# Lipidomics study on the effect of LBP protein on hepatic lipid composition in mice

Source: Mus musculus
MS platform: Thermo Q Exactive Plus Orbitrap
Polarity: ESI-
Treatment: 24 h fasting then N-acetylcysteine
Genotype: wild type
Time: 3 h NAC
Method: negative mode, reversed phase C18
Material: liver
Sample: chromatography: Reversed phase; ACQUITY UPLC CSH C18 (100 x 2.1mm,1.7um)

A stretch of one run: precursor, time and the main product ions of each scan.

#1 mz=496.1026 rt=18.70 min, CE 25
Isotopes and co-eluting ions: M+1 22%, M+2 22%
peaks = [
    (458.1276,999),
    (496.1043,930),
    (460.1255,801),
    (301.2133,362),
    (222.8497,215),
    (381.7552,111)
]

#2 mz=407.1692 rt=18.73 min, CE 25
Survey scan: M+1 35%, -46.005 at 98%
peaks = [
    (227.1404,999),
    (301.2329,482),
    (276.2072,294),
    (120.9303,282),
    (308.8417,269),
    (116.8645,247)
]

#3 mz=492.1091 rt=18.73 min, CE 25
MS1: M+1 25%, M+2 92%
peaks = [
    (456.1323,999),
    (492.1081,449),
    (220.8526,217)
]

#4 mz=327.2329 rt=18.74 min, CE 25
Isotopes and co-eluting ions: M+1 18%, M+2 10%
peaks = [
    (283.2421,999),
    (75.0075,817),
    (301.2159,394),
    (236.8065,342),
    (256.1455,304)
]

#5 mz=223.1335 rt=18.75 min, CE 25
peaks = [
    (223.1333,999),
    (162.8929,957),
    (190.8875,627),
    (176.8365,626),
    (161.8851,541),
    (179.1071,431),
    (146.8978,301),
    (164.8354,272),
    (181.1232,174),
    (199.8506,134)
]

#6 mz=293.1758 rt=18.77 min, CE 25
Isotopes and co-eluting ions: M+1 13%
peaks = [
    (236.1050,999),
    (293.1779,802),
    (221.1540,702),
    (220.1463,194),
    (193.1591,182),
    (208.0649,140),
    (249.1858,106)
]

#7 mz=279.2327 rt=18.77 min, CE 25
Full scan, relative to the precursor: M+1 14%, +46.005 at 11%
peaks = [
    (279.2327,999),
    (94.9234,25),
    (229.1096,22),
    (110.9311,20)
]

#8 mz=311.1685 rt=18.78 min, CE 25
peaks = [
    (311.1661,999),
    (149.0962,350),
    (301.2068,342),
    (293.2124,285),
    (222.8488,210),
    (75.0076,135),
    (278.9177,109),
    (124.8785,104),
    (110.9348,92)
]

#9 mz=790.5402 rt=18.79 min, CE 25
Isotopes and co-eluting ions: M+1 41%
peaks = [
    (327.2318,999),
    (790.5435,553),
    (283.2695,459),
    (301.2353,303),
    (480.3120,153),
    (283.2355,145),
    (301.1978,138),
    (172.1115,98),
    (168.0530,84)
]

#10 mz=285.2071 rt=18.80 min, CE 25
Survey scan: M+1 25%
peaks = [
    (285.2069,999),
    (75.0076,327),
    (227.2005,184),
    (267.2034,102)
]

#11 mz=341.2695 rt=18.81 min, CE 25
peaks = [
    (75.0076,999),
    (297.2444,537),
    (222.8402,527),
    (115.9200,444),
    (301.2236,434),
    (281.0881,424),
    (239.0410,355),
    (283.2631,206),
    (158.9754,189),
    (196.9928,148)
]

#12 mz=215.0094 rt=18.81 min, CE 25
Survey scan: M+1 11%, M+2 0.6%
peaks = [
    (215.0093,999),
    (182.8587,13)
]

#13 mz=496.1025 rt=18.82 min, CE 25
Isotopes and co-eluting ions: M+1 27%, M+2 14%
peaks = [
    (458.1304,999),
    (460.1260,756),
    (496.1038,708),
    (222.8489,230),
    (301.2083,201),
    (224.8476,108),
    (197.2229,87),
    (403.3189,87),
    (445.9315,76),
    (334.0934,75)
]

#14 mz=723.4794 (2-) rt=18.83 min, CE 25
peaks = [
    (279.2328,999),
    (301.2305,602),
    (283.2640,514),
    (226.4863,476),
    (226.5119,452),
    (303.2333,332),
    (710.2300,307),
    (119.6082,269),
    (1073.1183,263),
    (481.0603,256)
]

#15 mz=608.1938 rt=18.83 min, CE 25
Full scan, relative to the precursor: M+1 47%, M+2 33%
peaks = [
    (608.1946,999),
    (572.2198,810),
    (183.9465,623),
    (231.8537,584),
    (77.0107,555)
]

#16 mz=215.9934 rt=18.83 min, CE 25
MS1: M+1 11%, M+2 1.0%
peaks = [
    (215.9931,999),
    (144.0082,19),
    (157.8624,11),
    (125.8722,7)
]

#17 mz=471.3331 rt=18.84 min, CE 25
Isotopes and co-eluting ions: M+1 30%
peaks = [
    (227.0518,999),
    (301.2295,873),
    (97.0651,464),
    (139.0452,399)
]

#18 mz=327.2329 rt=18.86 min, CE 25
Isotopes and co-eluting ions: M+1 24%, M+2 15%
peaks = [
    (283.2426,999),
    (75.0077,783),
    (269.2127,610),
    (229.2069,466),
    (144.8993,363),
    (301.2075,363),
    (169.0606,340)
]

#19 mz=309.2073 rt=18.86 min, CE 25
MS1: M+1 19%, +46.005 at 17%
peaks = [
    (149.0956,999),
    (293.2124,947),
    (75.0073,425),
    (301.2313,399),
    (222.8497,397)
]

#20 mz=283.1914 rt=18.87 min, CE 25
peaks = [
    (265.1783,999),
    (221.1909,915),
    (239.2006,717),
    (240.8714,641),
    (144.8991,512),
    (183.9494,485),
    (90.0488,454)
]

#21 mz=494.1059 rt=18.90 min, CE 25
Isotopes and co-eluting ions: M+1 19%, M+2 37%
peaks = [
    (458.1296,999),
    (494.1057,720),
    (456.1321,456),
    (222.8496,185),
    (220.8533,116)
]

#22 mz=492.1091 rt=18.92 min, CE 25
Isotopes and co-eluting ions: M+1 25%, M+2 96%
peaks = [
    (456.1322,999),
    (492.1080,458),
    (220.8530,198)
]

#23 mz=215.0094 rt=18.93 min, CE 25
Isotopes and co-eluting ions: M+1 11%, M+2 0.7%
peaks = [
    (215.0092,999),
    (182.8595,13)
]

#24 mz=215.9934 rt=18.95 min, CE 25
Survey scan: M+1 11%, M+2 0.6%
peaks = [
    (215.9934,999),
    (144.0083,19),
    (157.8625,10),
    (125.8725,9)
]

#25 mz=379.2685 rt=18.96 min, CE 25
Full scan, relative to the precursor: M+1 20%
peaks = [
    (301.2091,999),
    (301.2428,586),
    (250.0610,529),
    (185.0457,469),
    (129.8447,464),
    (330.7301,441)
]

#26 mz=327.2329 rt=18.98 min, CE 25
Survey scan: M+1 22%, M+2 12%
peaks = [
    (283.2434,999),
    (229.1991,547),
    (301.2091,381),
    (75.0074,375),
    (264.9887,303),
    (271.2921,282),
    (144.8910,278),
    (118.9313,254),
    (134.8235,244)
]

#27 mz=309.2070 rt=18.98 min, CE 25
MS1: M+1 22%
peaks = [
    (149.0962,999),
    (293.2112,729),
    (222.8491,648),
    (230.8626,432),
    (100.9981,366),
    (121.9775,332)
]

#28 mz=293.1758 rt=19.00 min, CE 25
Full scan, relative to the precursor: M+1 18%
peaks = [
    (236.1050,999),
    (293.1779,821),
    (221.1541,687),
    (220.1463,175),
    (193.1591,175),
    (208.0644,129),
    (249.1863,101),
    (229.1687,33)
]

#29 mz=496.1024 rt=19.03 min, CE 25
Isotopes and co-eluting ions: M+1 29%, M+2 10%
peaks = [
    (458.1304,999),
    (496.1013,915),
    (460.1281,701),
    (226.7497,236),
    (222.8489,178),
    (224.8467,160),
    (301.2058,127),
    (168.0397,106),
    (297.2689,100),
    (226.7717,100)
]

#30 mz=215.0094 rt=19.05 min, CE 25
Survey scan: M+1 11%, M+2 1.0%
peaks = [
    (215.0092,999),
    (182.8585,11)
]

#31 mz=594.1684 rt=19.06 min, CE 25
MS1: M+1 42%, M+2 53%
peaks = [
    (229.4071,999),
    (78.6680,803),
    (144.8951,657),
    (118.3017,640),
    (301.2393,621),
    (97.3220,582),
    (82.1698,576)
]

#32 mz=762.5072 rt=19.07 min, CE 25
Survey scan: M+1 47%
peaks = [
    (327.2330,999),
    (255.2319,880),
    (762.5133,624),
    (283.2426,375),
    (228.0749,223),
    (301.2162,188),
    (258.3057,112),
    (452.2848,111)
]

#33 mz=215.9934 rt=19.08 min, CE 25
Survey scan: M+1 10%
peaks = [
    (215.9931,999),
    (144.0078,20),
    (125.8721,10),
    (157.8621,9)
]

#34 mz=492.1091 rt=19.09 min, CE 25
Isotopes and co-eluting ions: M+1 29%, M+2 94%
peaks = [
    (456.1321,999),
    (492.1086,430),
    (220.8527,229),
    (301.2187,34)
]

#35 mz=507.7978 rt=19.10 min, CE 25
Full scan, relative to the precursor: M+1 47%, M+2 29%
peaks = [
    (229.3733,999),
    (177.8318,841),
    (197.3934,815),
    (432.5073,811),
    (78.7838,765),
    (85.1075,749)
]

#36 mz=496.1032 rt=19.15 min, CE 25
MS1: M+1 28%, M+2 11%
peaks = [
    (458.1306,999),
    (460.1271,837),
    (496.1032,772),
    (228.2156,200),
    (222.8503,163),
    (228.2379,122),
    (168.0440,107),
    (110.0787,93),
    (210.8071,93)
]

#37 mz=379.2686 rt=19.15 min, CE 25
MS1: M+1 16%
peaks = [
    (344.3507,999),
    (367.2653,889),
    (203.9864,840),
    (336.7303,832)
]

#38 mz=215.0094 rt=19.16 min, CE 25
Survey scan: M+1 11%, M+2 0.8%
peaks = [
    (215.0093,999),
    (182.8595,12)
]

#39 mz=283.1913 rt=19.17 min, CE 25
peaks = [
    (265.1809,999),
    (168.0590,808),
    (239.2023,791),
    (221.1896,744),
    (113.8656,532),
    (82.0500,528),
    (113.0376,502)
]

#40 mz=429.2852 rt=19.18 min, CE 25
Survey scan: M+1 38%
peaks = [
    (99.0077,999),
    (301.2231,852),
    (83.0492,606),
    (429.2832,597),
    (144.9001,501),
    (414.0371,468)
]

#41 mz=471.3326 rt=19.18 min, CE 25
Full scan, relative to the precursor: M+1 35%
peaks = [
    (97.0651,999),
    (242.6345,917),
    (238.6933,874),
    (231.3029,853),
    (183.0687,838),
    (110.9364,752)
]

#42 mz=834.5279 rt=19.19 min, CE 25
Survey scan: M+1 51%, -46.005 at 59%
peaks = [
    (301.2254,999),
    (283.2632,607),
    (747.4984,381),
    (303.2340,375),
    (236.0989,301),
    (362.8128,266)
]

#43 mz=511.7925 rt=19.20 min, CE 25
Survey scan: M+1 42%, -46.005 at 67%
peaks = [
    (144.8999,999),
    (231.4754,787),
    (162.9919,756),
    (77.4281,680),
    (96.7985,660),
    (130.2612,650),
    (81.6018,629),
    (76.4558,612)
]

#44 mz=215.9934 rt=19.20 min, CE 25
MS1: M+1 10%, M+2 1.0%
peaks = [
    (215.9930,999),
    (144.0078,21),
    (157.8617,11),
    (125.8723,7),
    (172.0033,5)
]

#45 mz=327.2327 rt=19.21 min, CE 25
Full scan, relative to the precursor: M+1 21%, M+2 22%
peaks = [
    (228.0868,999),
    (283.2424,858),
    (75.0078,705),
    (269.2131,608),
    (110.9333,497),
    (211.9811,465)
]

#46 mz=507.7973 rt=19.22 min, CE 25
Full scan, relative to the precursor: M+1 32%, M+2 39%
peaks = [
    (301.2009,999),
    (301.2423,782),
    (168.0310,472),
    (165.0932,369),
    (110.8408,322)
]

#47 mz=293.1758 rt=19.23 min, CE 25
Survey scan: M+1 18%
peaks = [
    (236.1051,999),
    (293.1781,767),
    (221.1542,746),
    (220.1463,185),
    (193.1594,155),
    (208.0648,129),
    (249.1850,84)
]

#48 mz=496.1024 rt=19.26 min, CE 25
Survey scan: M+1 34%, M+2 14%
peaks = [
    (458.1291,999),
    (496.1037,968),
    (460.1270,852),
    (301.2242,278),
    (222.8502,200),
    (419.4281,106),
    (197.1140,106),
    (192.9191,106)
]

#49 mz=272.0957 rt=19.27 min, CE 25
peaks = [
    (239.8694,999),
    (184.8755,726),
    (202.8869,659),
    (168.0667,630),
    (201.8786,556),
    (172.1408,520)
]

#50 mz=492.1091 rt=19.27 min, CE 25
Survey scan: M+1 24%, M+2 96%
peaks = [
    (456.1324,999),
    (492.1083,469),
    (220.8532,242)
]

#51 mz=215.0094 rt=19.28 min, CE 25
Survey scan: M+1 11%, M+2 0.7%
peaks = [
    (215.0092,999),
    (182.8584,15)
]

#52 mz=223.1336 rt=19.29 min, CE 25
peaks = [
    (162.8928,999),
    (223.1334,686),
    (190.8875,657),
    (161.8845,488),
    (146.8976,350),
    (176.8366,340),
    (179.1066,236),
    (181.1227,125),
    (179.0708,108),
    (164.8347,108)
]

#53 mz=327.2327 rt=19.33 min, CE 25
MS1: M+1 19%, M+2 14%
peaks = [
    (283.2426,999),
    (75.0076,737),
    (144.9019,455),
    (110.9428,453),
    (291.2992,380),
    (259.3246,342)
]

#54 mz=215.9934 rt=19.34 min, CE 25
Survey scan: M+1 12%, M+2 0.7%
peaks = [
    (215.9931,999),
    (144.0079,19),
    (157.8625,11),
    (125.8723,8)
]

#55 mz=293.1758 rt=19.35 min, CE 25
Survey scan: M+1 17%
peaks = [
    (236.1050,999),
    (293.1777,753),
    (221.1541,736),
    (220.1464,180),
    (193.1591,151),
    (208.0641,148),
    (249.1868,74)
]

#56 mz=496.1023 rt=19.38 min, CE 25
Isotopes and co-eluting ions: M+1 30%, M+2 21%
peaks = [
    (458.1292,999),
    (496.1037,845),
    (460.1262,737),
    (222.8502,249),
    (228.2145,144),
    (301.2179,117),
    (224.8470,98),
    (99.8550,91)
]

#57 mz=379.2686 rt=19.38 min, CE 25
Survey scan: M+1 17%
peaks = [
    (301.2388,999),
    (301.2022,974),
    (311.1688,719),
    (296.9849,559),
    (305.7700,537),
    (366.0439,526),
    (143.9216,479),
    (349.1544,477),
    (266.7971,446)
]

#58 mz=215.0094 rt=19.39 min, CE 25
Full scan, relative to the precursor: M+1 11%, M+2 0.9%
peaks = [
    (215.0093,999),
    (182.8587,11)
]

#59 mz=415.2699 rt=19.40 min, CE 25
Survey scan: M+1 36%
peaks = [
    (301.2348,999),
    (113.0232,752),
    (225.2230,399),
    (290.8720,343),
    (333.0810,336),
    (280.2576,330),
    (93.8833,322)
]

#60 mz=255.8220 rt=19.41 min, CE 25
peaks = [
    (219.8449,999),
    (255.8217,77)
]

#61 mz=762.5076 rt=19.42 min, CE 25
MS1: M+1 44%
peaks = [
    (327.2330,999),
    (255.2330,769),
    (762.5154,566),
    (283.2441,333),
    (227.1328,299),
    (301.2329,155),
    (452.2825,154),
    (224.9542,126),
    (561.6509,108),
    (531.5320,105)
]

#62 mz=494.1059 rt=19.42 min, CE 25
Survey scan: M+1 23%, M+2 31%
peaks = [
    (458.1295,999),
    (494.1058,622),
    (456.1329,382),
    (222.8501,165),
    (220.8526,113),
    (373.4374,41),
    (231.1274,35),
    (281.1261,33),
    (478.9363,32),
    (105.1060,32)
]

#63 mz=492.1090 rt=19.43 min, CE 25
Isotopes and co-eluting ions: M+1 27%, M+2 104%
peaks = [
    (456.1327,999),
    (492.1088,453),
    (220.8528,213)
]

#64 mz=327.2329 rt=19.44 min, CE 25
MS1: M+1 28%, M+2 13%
peaks = [
    (283.2431,999),
    (75.0075,524),
    (229.1994,484),
    (301.2322,436),
    (269.2101,418),
    (110.9424,396),
    (149.9532,349)
]

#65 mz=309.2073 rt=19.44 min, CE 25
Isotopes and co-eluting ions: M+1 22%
peaks = [
    (149.0963,999),
    (293.2119,697),
    (75.0077,367),
    (222.8494,291),
    (300.3307,254),
    (255.1284,239),
    (169.1931,219),
    (163.8136,206)
]

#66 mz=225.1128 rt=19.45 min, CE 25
peaks = [
    (225.1129,999),
    (178.8329,590),
    (164.8951,441),
    (181.1227,331),
    (99.9249,302),
    (192.8896,287),
    (163.8869,251),
    (207.1022,230),
    (180.9468,172),
    (148.8997,168)
]

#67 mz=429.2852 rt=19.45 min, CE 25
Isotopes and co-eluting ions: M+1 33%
peaks = [
    (99.0070,999),
    (228.0762,875),
    (429.2860,718),
    (83.0487,659),
    (301.2354,639),
    (268.9916,481),
    (293.2181,476)
]

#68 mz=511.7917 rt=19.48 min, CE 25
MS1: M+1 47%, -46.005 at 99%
peaks = [
    (117.4531,999),
    (255.0126,989),
    (286.2231,974),
    (103.3361,973),
    (167.4627,943),
    (360.6122,888),
    (190.9268,877),
    (83.2109,836),
    (426.5645,810),
    (92.7302,807)
]

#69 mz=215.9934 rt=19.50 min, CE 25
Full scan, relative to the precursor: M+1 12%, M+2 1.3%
peaks = [
    (215.9933,999),
    (144.0083,24),
    (157.8625,10),
    (125.8727,7)
]

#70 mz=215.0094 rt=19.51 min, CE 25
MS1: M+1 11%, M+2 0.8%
peaks = [
    (215.0092,999),
    (182.8591,11)
]

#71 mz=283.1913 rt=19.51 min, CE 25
peaks = [
    (265.1803,999),
    (221.1906,779),
    (240.8693,576),
    (230.8723,568),
    (110.9372,566),
    (85.0109,514)
]

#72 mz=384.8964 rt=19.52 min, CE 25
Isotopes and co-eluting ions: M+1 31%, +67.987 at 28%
peaks = [
    (301.2299,999),
    (129.9751,972),
    (87.1156,452),
    (88.0474,393)
]

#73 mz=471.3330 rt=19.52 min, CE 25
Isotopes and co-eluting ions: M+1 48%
peaks = [
    (113.0236,999),
    (301.2210,894),
    (245.2594,737),
    (123.0132,622),
    (90.9562,571)
]

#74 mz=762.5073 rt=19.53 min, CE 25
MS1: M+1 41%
peaks = [
    (327.2323,999),
    (255.2333,912),
    (762.5130,551),
    (301.2148,320),
    (283.2427,313),
    (452.2776,276),
    (616.9431,125)
]

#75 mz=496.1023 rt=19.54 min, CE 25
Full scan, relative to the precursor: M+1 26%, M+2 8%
peaks = [
    (496.1035,999),
    (458.1280,964),
    (460.1259,725),
    (301.2367,408),
    (222.8495,217),
    (224.8477,90)
]

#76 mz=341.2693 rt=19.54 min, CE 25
peaks = [
    (75.0074,999),
    (301.2286,667),
    (281.0896,659),
    (222.8402,596),
    (297.2431,525),
    (239.0413,425),
    (283.2645,382),
    (158.9742,256),
    (110.9270,214),
    (85.9366,183)
]

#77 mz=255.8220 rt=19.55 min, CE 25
peaks = [
    (219.8449,999),
    (255.8219,72)
]

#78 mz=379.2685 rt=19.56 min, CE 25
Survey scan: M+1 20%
peaks = [
    (301.2095,999),
    (311.1664,552),
    (335.8129,455),
    (110.0363,375)
]

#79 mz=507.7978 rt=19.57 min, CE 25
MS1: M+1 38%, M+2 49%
peaks = [
    (301.2361,999),
    (254.6641,501),
    (241.2747,465),
    (207.8833,456),
    (121.2942,432),
    (137.3121,430)
]

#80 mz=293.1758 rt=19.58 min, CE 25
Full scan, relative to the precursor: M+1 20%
peaks = [
    (236.1051,999),
    (293.1779,745),
    (221.1543,733),
    (220.1463,168),
    (193.1592,160),
    (208.0641,113),
    (249.1865,89)
]

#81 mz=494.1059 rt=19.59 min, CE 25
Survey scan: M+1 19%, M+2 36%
peaks = [
    (458.1292,999),
    (494.1055,738),
    (456.1314,491),
    (222.8498,226),
    (220.8529,107),
    (227.1538,84),
    (301.2232,65),
    (458.0534,37),
    (185.0126,35)
]

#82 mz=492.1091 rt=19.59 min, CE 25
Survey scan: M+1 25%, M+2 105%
peaks = [
    (456.1324,999),
    (492.1078,455),
    (220.8525,222)
]

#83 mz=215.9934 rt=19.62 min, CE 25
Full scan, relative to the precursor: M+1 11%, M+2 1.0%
peaks = [
    (215.9928,999),
    (144.0079,18),
    (157.8620,11),
    (125.8725,10)
]

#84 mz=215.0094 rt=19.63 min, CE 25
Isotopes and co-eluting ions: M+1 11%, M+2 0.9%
peaks = [
    (215.0093,999),
    (182.8593,14)
]

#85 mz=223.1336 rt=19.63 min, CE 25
peaks = [
    (162.8929,999),
    (223.1341,885),
    (190.8877,842),
    (161.8850,617),
    (176.8358,544),
    (146.8981,385),
    (179.1069,288),
    (181.1233,151),
    (179.0715,145),
    (164.8348,129)
]

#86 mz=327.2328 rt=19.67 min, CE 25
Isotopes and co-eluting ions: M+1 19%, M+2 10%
peaks = [
    (327.2280,999),
    (283.2428,579),
    (301.2325,551),
    (75.0076,377),
    (301.1975,269),
    (269.2142,217)
]

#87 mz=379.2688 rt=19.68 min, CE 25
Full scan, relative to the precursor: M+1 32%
peaks = [
    (301.2389,999),
    (301.2057,838),
    (110.9397,586),
    (287.7389,530)
]

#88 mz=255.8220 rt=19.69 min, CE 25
peaks = [
    (219.8449,999),
    (255.8220,73)
]

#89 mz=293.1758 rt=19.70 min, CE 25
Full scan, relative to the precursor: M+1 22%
peaks = [
    (236.1051,999),
    (293.1780,664),
    (221.1541,657),
    (193.1594,176),
    (220.1468,160),
    (208.0644,132),
    (249.1859,92),
    (236.1330,33)
]

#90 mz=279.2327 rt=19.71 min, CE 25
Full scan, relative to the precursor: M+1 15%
peaks = [
    (279.2325,999),
    (197.2233,22)
]

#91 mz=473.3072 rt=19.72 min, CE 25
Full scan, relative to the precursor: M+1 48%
peaks = [
    (272.0745,999),
    (92.0553,939),
    (301.2249,914),
    (91.0586,885),
    (234.8618,827),
    (110.9336,824)
]

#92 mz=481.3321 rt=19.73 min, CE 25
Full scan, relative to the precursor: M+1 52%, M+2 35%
peaks = [
    (409.3109,999),
    (227.1463,661),
    (301.2145,590),
    (356.8609,555),
    (481.3287,549),
    (227.1231,457),
    (166.9147,325)
]

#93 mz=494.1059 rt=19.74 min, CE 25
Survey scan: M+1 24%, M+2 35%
peaks = [
    (458.1295,999),
    (494.1061,705),
    (456.1316,462),
    (222.8512,203),
    (220.8532,85),
    (227.1616,58),
    (227.1401,57),
    (301.2094,32)
]

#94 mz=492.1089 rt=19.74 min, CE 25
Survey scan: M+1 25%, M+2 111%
peaks = [
    (456.1321,999),
    (492.1090,429),
    (220.8530,190)
]

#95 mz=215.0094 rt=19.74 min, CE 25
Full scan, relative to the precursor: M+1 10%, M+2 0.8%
peaks = [
    (215.0092,999),
    (182.8589,15)
]

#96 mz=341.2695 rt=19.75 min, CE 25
peaks = [
    (75.0076,999),
    (281.0886,793),
    (297.2440,736),
    (222.8403,509),
    (115.9199,421),
    (301.2028,397),
    (283.2632,374),
    (301.2426,373),
    (158.9745,371),
    (239.0406,262)
]

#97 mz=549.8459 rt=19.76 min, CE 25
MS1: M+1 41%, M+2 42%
peaks = [
    (227.1839,999),
    (329.7833,672),
    (301.2321,598),
    (419.8568,366),
    (230.7527,359),
    (311.1082,342),
    (129.0098,319)
]

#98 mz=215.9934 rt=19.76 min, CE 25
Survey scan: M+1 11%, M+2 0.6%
peaks = [
    (215.9933,999),
    (144.0083,22),
    (157.8627,11),
    (125.8725,9),
    (172.0039,5)
]

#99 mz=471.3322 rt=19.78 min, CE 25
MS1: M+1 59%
peaks = [
    (97.0647,999),
    (227.2012,886),
    (369.3398,831),
    (111.0800,736)
]

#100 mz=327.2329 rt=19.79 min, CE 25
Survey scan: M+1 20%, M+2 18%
peaks = [
    (283.2431,999),
    (75.0077,446),
    (158.4015,316),
    (126.7993,279),
    (203.7047,250)
]
